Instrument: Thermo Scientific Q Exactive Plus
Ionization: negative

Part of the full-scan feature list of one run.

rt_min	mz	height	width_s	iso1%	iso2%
12.77	331.1928	2.5e5	6	20	-
12.77	446.2387	2.5e5	3	-	-
12.77	449.3290	2.0e5	4	27	-
12.77	550.2504	1.7e5	4	30	-
12.77	829.2251	1.7e5	4	47	-
12.77	387.2552	1.6e5	3	-	-
12.79	447.3131	3.5e5	3	30	-
12.79	341.1042	3.2e5	2	-	-
12.79	635.1283	2.0e5	2	-	-
12.79	393.2513	1.4e5	3	-	-
12.79	443.0902	9.6e4	6	-	-
12.80	406.2647	6.5e5	4	21	-
12.80	429.2872	4.2e5	3	-	-
12.80	215.1660	3.9e5	3	-	-
12.80	417.2661	1.6e5	3	-	-
12.81	382.2611	2.8e5	3	21	-
12.81	467.3392	1.7e5	3	-	-
12.81	431.3295	9.8e4	2	-	-
12.81	573.1835	9.1e4	4	28	-
12.83	315.2552	2.9e5	3	-	-
12.84	528.1434	6.3e5	3	22	-
12.84	571.1156	5.5e5	5	22	-
12.84	506.1225	3.6e5	3	-	-
12.84	401.2672	3.2e5	3	21	-
12.84	409.3453	1.9e5	3	-	-
12.84	499.3100	1.9e5	4	33	-
12.84	266.1045	1.8e5	3	-	-
12.84	562.2476	1.1e5	3	28	-
12.84	634.1115	1.1e5	4	-	-
12.84	525.1159	9.6e4	3	-	-
12.85	540.3010	6.1e5	3	31	-
12.85	345.2119	4.5e5	3	18	-
12.85	425.2925	4.5e5	4	-	-
12.85	389.2711	3.3e5	2	22	-
12.85	639.4136	3.3e5	2	38	-
12.85	575.1106	2.8e5	4	-	-
12.85	497.2960	2.3e5	4	34	-
12.85	120.0128	2.1e5	2	-	-
12.85	460.2545	1.7e5	2	31	-
12.85	457.2591	1.4e5	2	32	-
12.85	614.1215	1.2e5	4	-	-
12.86	609.1351	2.6e5	2	-	-
12.86	482.2542	2.1e5	3	22	-
12.86	386.2928	1.8e5	3	-	-
12.86	549.1177	1.8e5	2	-	-
12.86	239.1663	1.0e5	3	-	-
12.87	361.2399	2.2e5	3	22	-
12.87	300.1253	1.2e5	2	-	-
12.88	437.3514	2.4e5	3	-	-
12.88	570.1351	1.8e5	3	-	-
12.88	913.5368	1.3e5	3	-	-
12.89	463.1133	3.9e5	4	22	-
12.89	875.2581	1.7e5	3	-	-
12.89	327.2190	1.6e5	4	19	-
12.90	495.3347	8.7e5	3	30	-
12.90	723.3834	8.2e5	3	37	11
12.90	449.3288	7.9e5	3	28	-
12.90	185.9503	2.0e5	20	-	-
12.90	507.1032	1.2e5	6	19	-
12.90	517.3178	1.1e5	3	27	-
12.91	249.1507	6.3e5	2	-	-
12.91	514.3193	2.5e5	3	31	-
12.91	467.3392	1.7e5	3	-	-
12.91	243.1975	1.1e5	2	-	-
12.91	263.1664	1.1e5	3	-	-
12.91	326.9045	1.1e5	20	-	-
12.91	325.2183	1.0e5	3	-	-
12.93	563.1216	4.5e5	3	-	-
12.93	449.2928	3.3e5	4	31	-
12.93	495.2982	3.3e5	3	-	-
12.93	505.1161	3.1e5	3	-	-
12.93	342.2300	2.9e5	4	18	-
12.93	639.4136	2.5e5	3	33	-
12.93	291.1978	2.4e5	8	19	-
12.93	398.2676	1.6e5	3	-	-
12.93	557.2982	1.6e5	3	-	-
12.93	258.9169	1.5e5	20	-	-
12.93	401.1833	1.4e5	3	-	-
12.93	382.2612	1.2e5	5	-	-
12.93	539.3422	1.1e5	10	32	-
12.93	535.3119	9.4e4	9	-	-
12.94	592.1561	6.5e5	4	-	-
12.94	635.1282	3.7e5	5	18	-
12.94	570.1353	3.7e5	3	21	-
12.94	325.2034	1.8e5	3	-	-
12.94	192.9296	1.3e5	22	-	-
12.94	372.1866	1.1e5	9	-	-
12.94	433.2611	9.7e4	3	-	-
12.95	333.2087	1.0e6	3	21	-
12.95	383.1778	3.9e5	5	20	63
12.95	476.2802	3.2e5	3	-	-
12.95	460.2547	2.5e5	5	-	-
12.95	345.2119	2.4e5	3	-	-
12.95	343.1964	1.8e5	5	-	-
12.95	621.1323	1.2e5	3	-	-
12.95	555.3019	9.4e4	6	-	-
12.97	482.2544	3.7e5	4	25	-
12.97	639.1230	1.6e5	6	-	-
12.97	355.2505	1.3e5	6	-	-
12.98	830.5820	7.1e5	2	-	-
12.98	653.1540	6.5e5	2	34	-
12.98	309.2085	5.9e5	4	-	-
12.98	564.3329	4.4e5	3	-	-
12.98	600.1641	3.6e5	3	-	-
12.98	187.9426	2.9e5	5	-	-
12.98	375.1828	2.9e5	2	-	-
12.98	513.2915	2.5e5	7	-	-
12.98	347.2007	1.6e5	6	-	-
12.98	645.3275	1.2e5	7	-	-
12.98	519.3352	1.2e5	7	-	-
12.98	229.9399	9.5e4	26	-	-
12.99	427.2637	9.4e5	4	33	-
12.99	87.1769	8.8e5	2	-	-
12.99	84.0093	8.5e5	11	-	-
12.99	87.2899	6.9e5	2	-	-
12.99	451.3082	4.2e5	5	28	-
12.99	586.3446	3.4e5	5	40	-
12.99	285.2083	3.4e5	3	-	-
12.99	455.2435	3.4e5	6	31	-
12.99	109.3243	3.3e5	3	-	-
12.99	673.1470	3.3e5	4	34	-
12.99	883.5569	3.0e5	4	55	-
12.99	528.1434	2.7e5	3	-	-
12.99	89.5094	2.6e5	3	-	-
12.99	97.4388	2.6e5	6	-	-
12.99	571.1158	2.5e5	6	24	-
12.99	409.2978	2.4e5	5	-	-
12.99	577.2695	2.2e5	4	-	-
12.99	506.1219	1.8e5	3	-	-
12.99	436.9946	1.7e5	4	-	-
12.99	325.1856	1.6e5	48	23	-
12.99	690.5103	1.5e5	7	38	-
12.99	551.3979	1.5e5	6	33	-
12.99	924.5648	1.2e5	3	45	-
12.99	616.1950	1.2e5	3	-	-
12.99	525.3830	1.1e5	7	-	-
12.99	509.3136	9.9e4	5	-	-
12.99	799.5980	9.8e4	3	-	-
12.99	714.5111	9.3e4	8	40	-
13.01	614.3751	5.7e5	5	32	-
13.01	699.1401	4.8e5	4	24	-
13.01	523.3664	4.6e5	5	37	-
13.01	477.3239	3.9e5	5	25	-
13.01	493.3195	2.8e5	5	51	-
13.01	453.3244	2.6e5	7	40	-
13.01	707.5491	2.6e5	3	38	-
13.01	578.2200	2.6e5	5	-	-
13.01	521.3511	2.5e5	5	39	-
13.01	839.6540	2.5e5	3	61	-
13.01	640.3911	2.2e5	4	37	-
13.01	567.3926	2.2e5	5	-	-
13.01	612.3585	1.9e5	4	34	-
13.01	511.3092	1.7e5	4	23	-
13.01	889.6411	1.7e5	3	-	-
13.01	467.3023	1.6e5	4	22	-
13.01	400.2722	1.6e5	3	-	-
13.01	232.9326	1.5e5	4	-	-
13.01	378.2513	1.5e5	3	-	-
13.01	549.3812	1.4e5	5	41	-
13.01	475.3081	1.4e5	5	-	-
13.01	810.5768	1.3e5	23	-	-
13.01	447.3135	1.2e5	4	-	-
13.01	465.3236	1.2e5	5	-	-
13.01	136.8634	1.1e5	8	-	-
13.01	565.3767	1.0e5	6	-	-
13.01	621.4389	1.0e5	5	-	-
13.01	630.3698	9.9e4	5	-	-
13.01	642.4073	9.8e4	4	-	-
13.01	658.4015	9.7e4	7	-	-
13.01	449.2693	9.7e4	6	-	-
13.01	568.3337	9.6e4	5	-	-
13.01	541.3772	9.1e4	5	-	-
13.02	609.1348	3.1e5	5	19	-
13.02	762.4179	1.9e5	2	-	-
13.02	593.1591	1.5e5	7	-	-
13.02	80.3781	1.3e5	2	-	-
13.02	405.2663	1.2e5	5	-	-
13.02	576.2633	1.0e5	4	-	-
13.02	718.4623	9.1e4	5	-	-
13.03	656.1687	7.0e5	3	23	-
13.03	537.2180	4.9e5	6	32	36
13.03	469.1094	3.9e5	2	-	-
13.03	634.1478	3.3e5	4	-	-
13.03	601.2708	2.9e5	4	-	-
13.03	703.1357	1.7e5	4	-	-
13.03	428.3028	1.6e5	2	-	-
13.03	426.2965	1.4e5	8	-	-
13.03	677.1424	1.4e5	2	-	-
13.03	369.2661	1.2e5	5	-	-
13.03	701.4722	1.2e5	8	37	-
13.03	340.2142	1.1e5	11	-	-
13.03	403.2098	9.3e4	4	-	-
13.05	146.9665	5.2e5	3	-	-
13.05	527.2624	2.4e5	6	30	-
13.05	498.2854	2.3e5	5	48	-
13.05	527.3066	1.8e5	7	36	-
13.05	339.2554	1.5e5	5	-	-
13.05	605.2049	9.4e4	4	-	-
13.06	538.3555	3.0e5	4	-	-
13.06	737.1607	2.2e5	3	22	-
